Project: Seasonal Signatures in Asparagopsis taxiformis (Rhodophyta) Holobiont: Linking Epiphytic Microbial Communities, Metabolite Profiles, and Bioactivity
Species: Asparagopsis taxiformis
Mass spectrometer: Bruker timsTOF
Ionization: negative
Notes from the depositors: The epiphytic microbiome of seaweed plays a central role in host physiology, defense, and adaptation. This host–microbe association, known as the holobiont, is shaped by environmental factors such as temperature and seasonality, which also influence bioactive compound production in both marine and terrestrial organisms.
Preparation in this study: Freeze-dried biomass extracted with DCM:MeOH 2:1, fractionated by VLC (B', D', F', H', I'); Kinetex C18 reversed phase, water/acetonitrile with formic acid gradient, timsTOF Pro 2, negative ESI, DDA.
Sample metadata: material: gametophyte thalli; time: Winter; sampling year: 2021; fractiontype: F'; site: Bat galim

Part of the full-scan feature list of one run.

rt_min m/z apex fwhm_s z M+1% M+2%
5.24 516.6790 1.8e3 8 - - -
5.24 162.9014 1.2e3 17 - - -
5.26 393.1121 2.5e3 9 - - -
5.26 514.6812 1.7e3 8 - - -
5.26 518.6772 1.6e3 5 - - -
5.28 498.7521 2.8e3 21 - - -
5.28 196.0618 2.1e3 15 - - -
5.32 221.0674 2.7e3 28 - - -
5.36 444.6484 3.0e3 7 - - -
5.36 533.6844 2.5e3 6 - - -
5.36 368.7184 1.9e3 5 - - -
5.38 535.6822 3.2e3 7 - - -
5.38 261.0599 3.1e3 32 - - -
5.38 537.6801 2.1e3 6 - - -
5.40 538.5457 2.1e3 5 - - -
5.42 480.1736 2.7e3 7 - - -
5.44 546.1125 3.1e3 7 - - -
5.44 331.1302 2.6e3 13 - - -
5.44 313.1198 1.9e3 9 - - -
5.48 461.1146 3.2e3 5 - - -
5.50 621.0221 2.0e3 18 - - -
5.53 412.6679 2.5e3 5 - - -
5.57 306.8979 1.2e3 5 - - -
5.58 454.6607 3.0e3 5 - - -
5.62 498.6505 1.5e3 6 - - -
5.64 500.6481 1.3e3 4 - - -
5.67 230.8114 2.8e3 96 - - -
5.67 214.8350 2.0e3 11 - - -
5.67 218.8311 2.0e3 25 - - -
5.67 524.6834 1.7e3 6 - - -
5.69 500.6023 3.0e3 7 - - -
5.69 174.8410 2.4e3 13 - - -
5.69 434.8453 2.0e3 61 - - -
5.69 698.4966 1.7e3 6 - - -
5.71 170.8451 2.5e3 14 - - -
5.71 144.9649 1.8e3 82 - - -
5.71 439.2338 1.5e3 5 - - -
5.73 402.8774 3.1e3 8 - - -
5.73 239.1290 2.3e3 7 - - -
5.73 333.2073 1.6e3 9 - - -
